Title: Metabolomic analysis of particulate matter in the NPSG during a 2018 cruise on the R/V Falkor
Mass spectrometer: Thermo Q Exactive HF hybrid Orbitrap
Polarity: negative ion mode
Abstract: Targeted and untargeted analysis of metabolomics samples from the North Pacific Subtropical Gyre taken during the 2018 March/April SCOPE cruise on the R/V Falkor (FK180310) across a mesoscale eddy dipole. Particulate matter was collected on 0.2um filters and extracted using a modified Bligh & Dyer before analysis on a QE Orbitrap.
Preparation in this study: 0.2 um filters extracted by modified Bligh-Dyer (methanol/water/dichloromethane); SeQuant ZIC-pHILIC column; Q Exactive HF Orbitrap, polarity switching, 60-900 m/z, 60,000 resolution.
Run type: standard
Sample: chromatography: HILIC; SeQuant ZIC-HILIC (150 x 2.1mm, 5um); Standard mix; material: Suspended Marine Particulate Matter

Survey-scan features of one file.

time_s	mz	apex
707	127.039	1.2e5
707	230.955	1.2e5
707	311.398	1.0e5
708	61.010	1.7e5
709	562.874	1.2e5
709	157.015	1.1e5
709	156.942	9.3e4
709	78.918	8.8e4
709	192.976	8.3e4
710	82.029	3.7e5
710	65.997	2.6e5
710	108.019	2.0e5
710	97.040	1.2e5
710	96.056	1.1e5
710	158.007	8.2e4
711	108.056	9.4e4
712	189.040	1.4e5
712	111.019	9.2e4
714	375.029	1.6e5
715	60.974	1.4e5
715	213.073	9.6e4
715	149.994	7.3e4
716	88.039	1.1e5
716	220.179	6.9e4
717	135.944	4.3e5
717	227.331	2.1e5
717	119.024	1.2e5
717	101.023	1.0e5
717	201.077	1.0e5
717	100.039	8.7e4
717	137.035	8.6e4
717	166.061	8.2e4
718	174.040	4.8e5
718	112.039	2.7e5
718	172.009	1.7e5
718	177.040	1.5e5
718	99.019	1.2e5
718	196.025	8.8e4
719	60.979	1.4e5
719	215.074	9.5e4
719	214.081	7.2e4
719	174.940	2.2e5
719	307.028	1.8e5
719	142.962	1.1e5
720	214.020	1.5e5
720	196.010	1.2e5
720	311.898	8.5e4
722	60.974	1.4e5
722	134.985	1.3e5
722	185.082	1.0e5
724	122.024	3.4e5
725	65.013	4.6e5
725	92.024	4.4e5
725	131.035	4.2e5
725	136.051	3.6e5
725	171.067	3.3e5
725	130.040	3.2e5
725	66.009	3.0e5
725	81.045	3.0e5
725	123.055	2.6e5
725	107.024	2.5e5
725	186.078	2.3e5
725	65.997	2.2e5
725	98.024	2.1e5
725	108.019	2.0e5
725	205.994	2.0e5
725	111.055	1.9e5
725	177.077	1.6e5
725	121.040	1.6e5
725	90.009	1.5e5
725	84.008	1.3e5
725	137.035	1.2e5
725	279.963	1.2e5
726	61.002	4.3e5
726	148.051	4.3e5
726	134.035	3.9e5
726	68.013	3.6e5
726	150.066	2.5e5
726	110.035	2.0e5
726	74.024	1.6e5
726	173.082	1.5e5
726	125.899	1.2e5
726	99.019	8.1e4
726	96.008	7.8e4
727	61.027	2.7e5
727	227.334	1.8e5
727	60.967	1.7e5
727	94.963	1.0e5
728	152.970	1.1e5
729	271.105	3.9e5
729	382.551	8.7e4
730	107.933	1.1e5
732	146.035	1.5e5
732	134.071	1.3e5
733	311.897	1.3e5
734	89.013	7.3e4
735	73.028	3.8e5
736	130.040	4.2e5
736	146.071	1.6e5
736	75.008	1.3e5
736	135.055	7.6e4
736	215.093	7.5e4
736	158.007	7.2e4
736	133.040	7.0e4
737	172.062	1.1e5
737	117.091	8.6e4
737	114.972	1.0e5
737	312.897	9.6e4
737	165.019	9.1e4
737	94.963	7.5e4
740	158.963	1.1e5
740	194.969	1.0e5
741	117.003	9.9e4
742	60.957	2.9e5
742	60.974	1.5e5
742	61.004	1.1e5
742	278.997	9.3e4
743	239.016	2.8e5
743	134.985	1.2e5
743	129.091	8.3e4
744	101.023	4.7e5
744	60.979	1.2e5
745	866.126	8.6e4
746	115.039	1.2e5
746	184.994	1.1e5
746	227.334	1.7e5
746	94.963	1.1e5
747	61.027	2.7e5
749	60.973	1.6e5
750	198.956	1.2e5
750	76.997	1.2e5
751	382.551	1.1e5
752	277.130	1.1e5
753	159.067	4.7e5
753	134.035	4.4e5
753	90.009	4.1e5
753	150.066	3.9e5
753	198.078	2.8e5
753	187.062	2.8e5
753	162.066	2.7e5
753	186.078	2.6e5
753	144.056	2.4e5
753	177.077	2.4e5
753	93.008	2.2e5
753	146.071	2.2e5
753	202.073	2.1e5
753	146.035	2.0e5
753	160.051	2.0e5
753	173.082	1.9e5
753	89.013	1.9e5
753	133.040	1.9e5
753	137.035	1.5e5
753	116.024	1.4e5
753	185.082	1.3e5
753	161.082	1.1e5
753	203.093	9.4e4
754	83.993	7.9e4
755	107.043	3.3e5
755	189.078	2.2e5
755	119.024	1.8e5
755	63.999	1.4e5
755	134.046	1.3e5
755	75.008	1.1e5
755	213.073	1.1e5
755	403.556	1.0e5
755	94.029	8.1e4
756	127.039	1.1e5
756	89.023	1.0e5
757	61.009	1.4e5
757	135.970	1.2e5
757	310.898	1.1e5
757	171.138	6.6e4
758	346.872	8.9e4
758	187.958	7.6e4
759	80.964	3.2e5
759	124.051	2.7e5
759	61.027	2.1e5
759	99.019	1.8e5
759	84.008	1.3e5
759	129.091	9.7e4
760	410.564	2.0e5
760	173.008	1.3e5
760	134.986	1.3e5
760	61.008	1.2e5
760	61.037	1.1e5
761	60.870	5.0e5
761	125.899	8.8e4
761	158.963	7.0e4
762	96.969	1.4e5
763	256.947	1.3e5
763	117.091	1.0e5
764	134.035	4.8e5
764	136.051	4.7e5
764	82.040	4.2e5
764	95.024	3.8e5
764	107.024	3.3e5
764	111.055	2.7e5
764	110.035	2.6e5
764	138.066	2.5e5
764	121.040	2.4e5
